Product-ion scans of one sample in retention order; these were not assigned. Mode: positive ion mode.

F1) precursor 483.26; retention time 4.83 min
480.23 / 100
481.23 / 64
424.22 / 3

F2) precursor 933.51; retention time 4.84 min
478.23 / 100
480.23 / 37
479.24 / 23
481.24 / 7

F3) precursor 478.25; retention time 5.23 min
478.23 / 100
140.02 / 2
420.85 / 2
359.42 / 1
377.50 / 1
201.99 / 1
294.93 / 1
153.05 / 1
267.89 / 1
384.17 / 1
478.10 / 1
400.91 / 1
368.97 / 1
384.24 / 1
446.29 / 1
400.94 / 1
305.99 / 1
421.91 / 1
426.65 / 1
135.05 / 1
242.03 / 1
428.18 / 1
476.27 / 1
226.95 / 1
350.89 / 1
366.93 / 1
392.15 / 1
453.15 / 1

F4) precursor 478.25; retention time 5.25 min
478.23 / 100
470.19 / 2
478.05 / 2
452.03 / 2
226.95 / 2
427.04 / 2
463.04 / 2
363.20 / 2
406.87 / 2
476.04 / 2
263.13 / 2
316.22 / 2
433.91 / 2
348.07 / 2
476.22 / 2
391.20 / 2
315.21 / 2
335.66 / 2
381.94 / 1
394.83 / 1
451.26 / 1
300.92 / 1
370.18 / 1
405.16 / 1
268.45 / 1
478.64 / 1
290.07 / 1
432.95 / 1

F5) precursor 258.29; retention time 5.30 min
258.28 / 100
239.74 / 9
169.76 / 8
181.09 / 8
136.99 / 7
160.99 / 7
215.98 / 7
238.68 / 7
211.20 / 7
216.95 / 7
226.58 / 7
215.92 / 7
197.97 / 6
224.91 / 6
214.93 / 6
241.15 / 6
165.17 / 6
175.06 / 6
190.17 / 6
169.05 / 6
217.02 / 6
97.80 / 5
142.24 / 5
193.49 / 5
156.09 / 5
188.19 / 5
245.04 / 5
189.17 / 5

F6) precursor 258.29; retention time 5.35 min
258.28 / 100
248.60 / 7
225.52 / 7
150.63 / 7
101.00 / 7
53.61 / 7
120.55 / 7
197.97 / 6
179.14 / 6
235.87 / 6
70.42 / 6
181.09 / 6
195.90 / 6
191.07 / 6
239.95 / 6
189.16 / 6
235.03 / 6
256.07 / 6
197.02 / 5
170.61 / 5
208.94 / 5
236.92 / 5
105.07 / 5
103.95 / 5
234.05 / 5
103.57 / 5
147.12 / 5
178.99 / 5

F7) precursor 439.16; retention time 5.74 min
371.16 / 100
372.17 / 33
437.20 / 23
437.26 / 21
437.21 / 20
220.93 / 15
326.91 / 14
166.13 / 13
365.14 / 13
350.91 / 13
439.27 / 13
70.19 / 13
434.14 / 13
335.07 / 12
300.92 / 12
339.19 / 12
162.97 / 11
275.93 / 11
232.13 / 11
238.94 / 11
365.10 / 11
436.74 / 11
254.91 / 11
376.92 / 11
260.98 / 11
288.93 / 11
363.97 / 11
413.87 / 11

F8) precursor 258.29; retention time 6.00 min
258.28 / 100
256.30 / 30
123.67 / 7
127.96 / 6
186.24 / 6
207.17 / 6
222.12 / 6
193.99 / 6
234.59 / 6
97.06 / 5
203.95 / 5
92.12 / 5
169.03 / 5
214.01 / 5
177.88 / 5
198.59 / 5
249.95 / 5
256.27 / 5
200.06 / 5
228.95 / 5
127.01 / 5
137.11 / 5
192.18 / 5
236.98 / 5
242.12 / 5
99.30 / 4
233.93 / 4
201.19 / 4

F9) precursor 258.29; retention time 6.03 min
258.28 / 100
256.30 / 34
169.94 / 6
227.13 / 6
238.95 / 6
236.97 / 6
130.95 / 6
256.27 / 6
239.05 / 6
242.28 / 5
146.14 / 5
113.06 / 5
125.38 / 5
64.37 / 5
251.12 / 5
156.85 / 5
84.65 / 4
123.09 / 4
197.92 / 4
220.17 / 4
258.32 / 4
226.90 / 4
130.26 / 4
241.27 / 4
242.61 / 4
125.99 / 4
134.70 / 4
165.16 / 4

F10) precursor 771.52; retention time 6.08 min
771.49 / 100
226.95 / 9
717.20 / 8
498.93 / 8
654.89 / 7
637.76 / 7
243.94 / 7
399.26 / 7
419.99 / 7
622.34 / 7
298.05 / 6
315.19 / 6
673.28 / 6
684.38 / 6
731.01 / 6
222.13 / 6
688.23 / 6
537.75 / 6
660.98 / 6
445.78 / 6
467.79 / 6
504.90 / 5
664.38 / 5
451.23 / 5
463.22 / 5
679.74 / 5
362.91 / 5
398.81 / 5

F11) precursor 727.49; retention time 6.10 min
727.46 / 100
226.95 / 7
257.89 / 5
642.35 / 5
195.07 / 5
530.64 / 5
700.29 / 5
358.17 / 4
611.30 / 4
723.98 / 4
508.17 / 4
723.50 / 4
727.30 / 4
496.81 / 4
603.25 / 4
249.92 / 4
206.93 / 4
606.29 / 4
679.94 / 4
272.05 / 4
317.29 / 4
336.13 / 4
543.83 / 4
641.12 / 4
591.85 / 3
663.83 / 3
527.18 / 3
558.34 / 3

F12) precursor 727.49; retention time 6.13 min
727.46 / 100
226.95 / 7
641.38 / 4
375.20 / 4
497.86 / 4
724.32 / 4
639.23 / 4
658.85 / 4
89.11 / 3
288.94 / 3
439.14 / 3
558.83 / 3
112.03 / 3
474.81 / 3
603.21 / 3
605.93 / 3
133.98 / 3
702.55 / 3
350.13 / 3
621.79 / 3
321.28 / 3
579.15 / 3
655.36 / 3
622.50 / 3
694.26 / 3
724.74 / 3
256.96 / 3
502.86 / 3

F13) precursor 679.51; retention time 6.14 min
215.09 / 100
165.09 / 92
645.86 / 92
679.48 / 92
661.45 / 88
642.04 / 86
335.25 / 84
138.97 / 82
288.92 / 82
158.98 / 80
226.95 / 80
252.91 / 80
128.96 / 78
587.77 / 78
194.93 / 72
259.12 / 72
565.13 / 68
597.31 / 56

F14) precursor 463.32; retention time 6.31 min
463.30 / 100
144.04 / 9
360.92 / 9
127.04 / 8
303.12 / 8
386.11 / 8
324.90 / 7
199.09 / 7
278.21 / 7
355.18 / 7
390.88 / 7
418.14 / 7
219.11 / 7
317.88 / 7
378.20 / 7
420.18 / 7
246.07 / 6
377.21 / 6
337.15 / 6
254.15 / 6
379.23 / 6
419.18 / 6
359.20 / 6
463.46 / 6
133.09 / 6
355.25 / 6
420.15 / 6
391.34 / 5

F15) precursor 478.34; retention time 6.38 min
478.32 / 100
449.28 / 10
89.58 / 8
114.87 / 8
210.67 / 8
406.24 / 7
434.26 / 7
188.16 / 7
329.20 / 6
424.18 / 6
475.40 / 6
368.89 / 6
350.89 / 6
304.97 / 6
457.19 / 5
478.26 / 5

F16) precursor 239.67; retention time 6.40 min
239.66 / 100
217.63 / 25
225.14 / 17
218.13 / 14
226.16 / 11
154.11 / 9
232.71 / 9
123.06 / 9
179.96 / 9
195.10 / 9
203.61 / 9
170.01 / 8
217.45 / 8
146.09 / 8
239.75 / 7
188.02 / 7
141.02 / 7
198.98 / 7
209.08 / 7
161.96 / 7
197.02 / 7
204.12 / 7
177.12 / 7
215.03 / 7
151.09 / 7
182.02 / 7
204.63 / 7
225.64 / 7

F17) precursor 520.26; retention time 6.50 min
520.24 / 100
518.38 / 23
517.37 / 22
460.81 / 13
477.17 / 12
443.01 / 10
367.17 / 10
438.84 / 9
439.79 / 8
454.17 / 8
483.06 / 8
158.96 / 8
152.99 / 8
429.20 / 8
453.17 / 8
480.18 / 8
265.16 / 7
293.14 / 7
386.19 / 7
474.85 / 7
175.95 / 7
193.12 / 7
498.49 / 7
367.35 / 7
479.03 / 7
507.48 / 7
265.13 / 6
340.70 / 6

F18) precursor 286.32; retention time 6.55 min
286.31 / 100
284.33 / 19
45.76 / 7
233.08 / 6
265.10 / 6
284.20 / 6
130.94 / 6
172.06 / 6
180.70 / 6
284.29 / 5

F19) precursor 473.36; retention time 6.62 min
473.34 / 100
369.82 / 8
426.21 / 8
457.05 / 8
242.92 / 7
300.91 / 7
133.99 / 7
164.32 / 7
415.04 / 7
270.98 / 7
351.13 / 7
374.25 / 6
232.98 / 6
147.13 / 6
367.22 / 6
392.17 / 6
405.08 / 6
386.98 / 6
397.82 / 6
431.27 / 6
450.25 / 6
233.18 / 6
358.89 / 6
424.19 / 6
364.90 / 6
152.10 / 6
247.07 / 6
283.92 / 6

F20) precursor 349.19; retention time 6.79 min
349.18 / 100
349.28 / 10
333.22 / 6
107.04 / 6
264.98 / 6
289.97 / 4
299.03 / 4
194.12 / 4
347.19 / 4
329.46 / 4
90.97 / 4
158.00 / 4
247.90 / 4
270.31 / 4
291.56 / 4
315.52 / 4
154.17 / 4
271.33 / 4
243.21 / 4
281.91 / 4
282.91 / 4
120.12 / 3
126.57 / 3
206.91 / 3
347.26 / 3
236.13 / 3
219.92 / 3

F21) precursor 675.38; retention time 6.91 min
349.18 / 100
350.19 / 22
651.99 / 14
350.27 / 13
612.79 / 12
351.17 / 11
226.95 / 10
262.91 / 9
446.88 / 9
268.31 / 9
304.26 / 9
507.17 / 9
473.82 / 8
158.97 / 8
564.77 / 8
337.18 / 8
98.59 / 8
288.92 / 7
350.98 / 7
626.77 / 7
265.84 / 7
352.35 / 7
269.95 / 7
632.13 / 7
379.06 / 7
576.79 / 7
598.81 / 7
619.22 / 7

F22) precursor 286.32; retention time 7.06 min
286.31 / 100
284.33 / 17
284.29 / 3
88.39 / 3
268.30 / 3
198.91 / 3
194.54 / 3
94.07 / 2
221.67 / 2
248.12 / 2
137.71 / 2
139.11 / 2
146.35 / 2
187.11 / 2
131.10 / 2
103.43 / 2
111.13 / 2
286.25 / 2
264.07 / 2
98.11 / 2
105.01 / 2
220.93 / 2
113.06 / 2
165.67 / 2
221.10 / 2
107.11 / 2
117.67 / 2
164.21 / 2

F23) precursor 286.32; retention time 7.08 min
286.31 / 100
284.33 / 10
268.30 / 4
284.30 / 3
286.18 / 3
59.25 / 2
261.15 / 2
54.15 / 2
146.00 / 2
82.30 / 2
240.92 / 2
189.07 / 2
95.08 / 2
111.11 / 2
208.96 / 2
234.67 / 2
91.00 / 2
197.25 / 2
277.09 / 2
220.94 / 2
230.91 / 1
260.00 / 1
143.20 / 1
248.18 / 1
114.30 / 1
139.00 / 1
225.60 / 1
166.61 / 1

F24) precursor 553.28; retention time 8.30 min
553.26 / 100
553.12 / 8
232.93 / 6
550.49 / 6
157.06 / 6
285.27 / 6
392.17 / 6
118.17 / 6
203.91 / 6
418.89 / 6
470.18 / 6
513.15 / 6
516.36 / 6
402.79 / 5
295.21 / 5
338.90 / 5
429.81 / 5
529.43 / 5
499.93 / 5
233.17 / 5
424.90 / 5
443.83 / 5
510.44 / 5
356.91 / 5
452.81 / 5
343.87 / 5
375.94 / 5
384.94 / 5

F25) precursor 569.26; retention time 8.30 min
569.23 / 100
388.87 / 12
294.95 / 10
362.93 / 9
456.33 / 7
565.54 / 6
250.35 / 6
226.95 / 6
330.01 / 6
184.89 / 6
301.01 / 6
441.15 / 6
315.91 / 5
499.11 / 5
513.78 / 5
430.92 / 5
569.32 / 4

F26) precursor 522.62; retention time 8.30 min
522.60 / 100
522.50 / 13
520.84 / 11
225.95 / 9
424.28 / 8
354.22 / 7
390.25 / 7
388.85 / 7
252.88 / 7
301.91 / 7
318.93 / 7
359.25 / 7
485.15 / 7
317.94 / 6
264.02 / 6
340.79 / 6
479.14 / 6
308.91 / 6
416.30 / 6
454.93 / 6

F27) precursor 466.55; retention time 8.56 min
466.53 / 100
466.31 / 31
466.81 / 11
466.23 / 10
431.25 / 8
243.94 / 7
208.85 / 6
353.25 / 6
427.39 / 6
464.76 / 6
463.79 / 6
107.08 / 6
397.11 / 6
243.53 / 6
250.18 / 6
128.15 / 5
158.97 / 5
352.97 / 5
305.00 / 5
464.28 / 5
127.07 / 5
330.02 / 5
243.31 / 5
308.64 / 5
398.75 / 5
265.15 / 5
380.20 / 5
391.85 / 5

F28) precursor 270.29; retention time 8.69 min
270.28 / 100
241.77 / 7
188.02 / 7
160.08 / 6
191.18 / 6
155.11 / 6
171.09 / 6
67.93 / 5
101.00 / 5
255.87 / 5
268.07 / 5
213.15 / 5

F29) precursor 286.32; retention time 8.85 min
284.29 / 100
286.31 / 85
268.30 / 4
280.33 / 3
249.45 / 3
113.03 / 3
173.26 / 3
127.15 / 3
80.52 / 3
224.15 / 3

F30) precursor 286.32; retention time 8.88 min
286.31 / 100
284.29 / 77
220.93 / 4
268.30 / 3
176.19 / 3
125.85 / 3
233.90 / 3
168.97 / 3
286.27 / 3
269.31 / 2
113.13 / 2

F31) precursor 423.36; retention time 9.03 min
423.34 / 100
288.92 / 13
157.02 / 5
423.20 / 5
235.92 / 5
399.31 / 5
135.05 / 5
105.03 / 5
214.69 / 4
358.94 / 4
316.16 / 4
409.36 / 4
349.23 / 4
380.16 / 4
353.84 / 4
384.16 / 4
392.81 / 4
220.93 / 4
217.16 / 4
315.82 / 4
335.99 / 4
357.15 / 3
195.17 / 3
315.73 / 3
423.27 / 3
421.23 / 3

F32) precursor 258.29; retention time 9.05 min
258.28 / 100
256.26 / 24
219.10 / 15
208.15 / 14
190.12 / 12
238.18 / 12
86.81 / 12
114.95 / 11
133.10 / 11
162.99 / 11
144.04 / 11
158.97 / 11
217.12 / 10
191.99 / 10
240.27 / 10
106.00 / 10
211.68 / 9
191.01 / 9
133.96 / 9
143.97 / 9
179.54 / 9
193.16 / 9
256.30 / 9
131.00 / 8
178.46 / 8
217.14 / 8
217.64 / 8
186.20 / 8

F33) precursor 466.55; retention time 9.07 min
466.53 / 100
466.31 / 10
144.07 / 6
262.92 / 6
413.02 / 6
408.26 / 5
427.41 / 5
431.28 / 4
447.23 / 4
464.26 / 4
421.87 / 4
425.18 / 4
444.17 / 4
197.97 / 4
375.04 / 4
405.28 / 4
414.17 / 4
428.41 / 4
466.83 / 4
385.17 / 4
407.27 / 4
432.28 / 4
330.78 / 4
413.71 / 4
459.23 / 4
463.33 / 4
227.95 / 4
386.22 / 4

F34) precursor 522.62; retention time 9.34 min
522.60 / 100
115.11 / 3
270.32 / 3
320.87 / 2
522.53 / 2
216.93 / 2
498.95 / 2
522.74 / 2
456.84 / 2
490.32 / 2
520.30 / 2
519.82 / 1
486.31 / 1
317.91 / 1
226.94 / 1
162.91 / 1
353.19 / 1
288.91 / 1
385.17 / 1
429.89 / 1
505.71 / 1
377.33 / 1
330.93 / 1
388.89 / 1
406.86 / 1
186.89 / 1
269.82 / 1
330.24 / 1

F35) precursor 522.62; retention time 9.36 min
522.60 / 100
270.31 / 4
520.33 / 3
173.15 / 2
388.84 / 2
402.35 / 2
400.14 / 2
519.79 / 2
319.36 / 2
520.83 / 2
320.86 / 2
522.45 / 2
156.18 / 2
226.95 / 2
490.80 / 2
520.58 / 2
243.93 / 2
429.21 / 2
493.89 / 2
214.16 / 1
522.28 / 1
216.72 / 1
453.17 / 1
522.71 / 1
140.06 / 1
316.20 / 1
472.92 / 1
140.99 / 1

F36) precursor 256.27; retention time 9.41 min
256.26 / 100
178.98 / 8
86.45 / 5
221.15 / 5
180.98 / 5
254.15 / 5
109.10 / 5
251.91 / 5
117.93 / 5
220.15 / 5
97.10 / 4
189.16 / 4
223.02 / 4
254.07 / 4
254.20 / 4
256.02 / 4
179.42 / 4
210.19 / 4
238.26 / 4
195.14 / 4
244.56 / 4
197.03 / 4
208.47 / 4
240.26 / 4
241.01 / 4
167.91 / 4
217.20 / 4
151.94 / 4

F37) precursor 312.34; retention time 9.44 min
312.33 / 100
135.05 / 10
270.89 / 10
221.08 / 9
277.48 / 9
158.97 / 9
287.94 / 9
179.46 / 8
200.43 / 8
164.15 / 8
232.89 / 8
271.27 / 8
58.15 / 8
310.20 / 8
312.22 / 7
107.96 / 7
294.44 / 7

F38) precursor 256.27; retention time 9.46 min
256.26 / 100
195.13 / 8
188.99 / 7
214.93 / 7
206.12 / 7
47.87 / 6
254.13 / 6
131.05 / 5
148.52 / 5
46.65 / 5
231.06 / 5
133.08 / 5
238.19 / 5
203.90 / 5
215.04 / 5
194.97 / 5
256.12 / 5
144.06 / 4
158.04 / 4
232.14 / 4
213.01 / 4
237.18 / 4
105.77 / 4
215.00 / 4

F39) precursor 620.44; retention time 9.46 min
620.41 / 100
618.43 / 20
617.43 / 14
617.93 / 14
584.89 / 11
307.23 / 10
483.28 / 9
374.84 / 9
518.35 / 9
432.81 / 8
210.12 / 8
302.22 / 7
618.89 / 7
620.49 / 7
329.24 / 7

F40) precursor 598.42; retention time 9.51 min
598.40 / 100
595.91 / 23
226.95 / 15
588.42 / 12
596.43 / 11
596.40 / 10
430.92 / 10
158.96 / 9
534.99 / 9
362.92 / 7
144.08 / 7
443.24 / 7
199.18 / 7
588.97 / 7
175.14 / 7
460.76 / 7
326.91 / 7
371.22 / 7
587.91 / 7
598.53 / 7
293.96 / 6
596.30 / 6
272.95 / 6
327.10 / 6
514.71 / 6
385.37 / 6
330.36 / 6
508.56 / 6

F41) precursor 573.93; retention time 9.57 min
573.92 / 100
391.84 / 76
207.37 / 63
382.85 / 60
64.37 / 57
336.25 / 57
276.15 / 54
297.32 / 52
540.85 / 52
242.92 / 51
372.98 / 51
385.23 / 51
409.34 / 51
566.40 / 51
310.83 / 49
503.01 / 48
535.33 / 48
565.39 / 47
333.20 / 43
226.95 / 42
437.36 / 42

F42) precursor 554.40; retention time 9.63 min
554.37 / 100
550.95 / 7
543.88 / 7
551.37 / 6
552.65 / 6
543.37 / 5
226.95 / 5
469.42 / 5
552.42 / 5
278.21 / 4
144.08 / 4
554.48 / 4
441.09 / 4
184.89 / 4
463.77 / 4
511.36 / 4
232.12 / 4
481.49 / 3
552.37 / 3
174.15 / 3
443.81 / 3
543.53 / 3
551.92 / 3
326.27 / 3
551.54 / 3
225.85 / 3
419.03 / 3
552.05 / 3

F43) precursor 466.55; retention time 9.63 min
466.53 / 100
430.30 / 10
466.82 / 8
466.34 / 8
466.40 / 7
358.84 / 5
397.41 / 5

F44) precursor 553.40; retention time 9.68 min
553.38 / 100
550.61 / 20
544.36 / 14
510.84 / 11
255.53 / 11
185.13 / 9
485.36 / 9
550.71 / 9
551.63 / 9
263.93 / 9
453.21 / 8
543.87 / 8
542.87 / 8
553.17 / 8
279.12 / 8
511.31 / 8
523.27 / 8
540.64 / 8
216.92 / 7
352.91 / 7
551.32 / 7
465.36 / 6
553.57 / 5

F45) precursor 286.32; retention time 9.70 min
286.31 / 100
284.30 / 11
163.12 / 7
281.85 / 7
46.01 / 6
113.13 / 6
247.89 / 6
283.81 / 6
141.16 / 5
112.02 / 5
241.46 / 5
286.22 / 5
178.99 / 5
107.09 / 5
58.65 / 5
207.14 / 5
221.58 / 5
268.30 / 5
238.87 / 4
114.81 / 4
122.06 / 4
240.92 / 4
243.89 / 4
286.09 / 4
220.94 / 3

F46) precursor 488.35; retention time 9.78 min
488.33 / 100
288.93 / 9
477.85 / 9
485.37 / 8
226.95 / 6
254.65 / 5
452.28 / 5
485.34 / 5
240.96 / 5
384.69 / 5
464.39 / 5
308.95 / 5
488.58 / 5
320.91 / 4
216.91 / 4
478.34 / 4
291.16 / 4
468.39 / 4
486.30 / 4
354.97 / 4
445.84 / 4
486.50 / 4
412.86 / 4
429.34 / 4
374.87 / 4
314.24 / 4
221.14 / 4
351.20 / 4

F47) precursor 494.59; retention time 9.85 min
494.57 / 100
492.54 / 10
288.92 / 9
357.06 / 7
227.00 / 6
359.74 / 6
158.96 / 6
242.29 / 6
270.98 / 6
362.94 / 6
422.89 / 5
435.44 / 5
356.93 / 5
379.81 / 5
388.39 / 5
492.26 / 5
217.89 / 5
425.13 / 5
429.00 / 5
494.90 / 5
360.83 / 5
372.82 / 5
453.78 / 5
455.31 / 5
226.95 / 5

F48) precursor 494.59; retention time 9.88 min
494.57 / 100
226.95 / 13
158.96 / 11
362.93 / 8
492.57 / 7
340.84 / 7
494.52 / 6
288.92 / 6
192.95 / 5
446.89 / 5
194.03 / 5
220.95 / 5
254.10 / 5
492.83 / 5
450.83 / 5
491.57 / 5
271.00 / 4
494.63 / 4
349.89 / 4
448.53 / 4
242.28 / 4
492.54 / 3

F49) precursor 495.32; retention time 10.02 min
495.30 / 100
495.57 / 12
226.95 / 10
362.93 / 4
492.55 / 3
493.55 / 3
242.28 / 2
493.23 / 2
320.86 / 2
455.19 / 1
254.17 / 1
391.88 / 1
454.85 / 1
465.78 / 1
45.49 / 1
363.08 / 1
494.98 / 1
63.24 / 1
181.12 / 1
425.14 / 1
357.14 / 1
493.15 / 1
297.15 / 1
369.47 / 1
381.30 / 1
446.85 / 1
288.93 / 1
472.90 / 1

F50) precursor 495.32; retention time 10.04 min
495.30 / 100
495.57 / 16
226.95 / 12
362.92 / 4
158.96 / 2
430.92 / 2
432.81 / 2
492.55 / 2
260.42 / 1
242.29 / 1
260.05 / 1
289.91 / 1
347.35 / 1
475.33 / 1
480.17 / 1
189.11 / 1
300.57 / 1
356.92 / 1
251.57 / 1
287.70 / 1
396.93 / 1
451.58 / 1
493.77 / 1
200.58 / 1
316.02 / 1
368.30 / 1
381.30 / 1
428.11 / 1

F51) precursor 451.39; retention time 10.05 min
451.37 / 100
413.27 / 37
414.27 / 22
451.42 / 12
413.34 / 11
387.15 / 9
411.98 / 9
385.16 / 9
185.89 / 8
178.98 / 8
271.08 / 8
267.85 / 7
449.36 / 7
189.02 / 7
217.01 / 7
359.25 / 7
449.07 / 7
281.94 / 7
451.25 / 5

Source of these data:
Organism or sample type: Cyanobacteria
Mass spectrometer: maXis
Study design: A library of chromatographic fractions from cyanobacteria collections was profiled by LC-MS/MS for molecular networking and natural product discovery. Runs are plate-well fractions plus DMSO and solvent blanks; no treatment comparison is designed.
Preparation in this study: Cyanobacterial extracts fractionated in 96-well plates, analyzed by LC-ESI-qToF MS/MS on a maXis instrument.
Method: LC-ESI-qToF MS/MS, maXis
Title: Cyanobacteria
Accession: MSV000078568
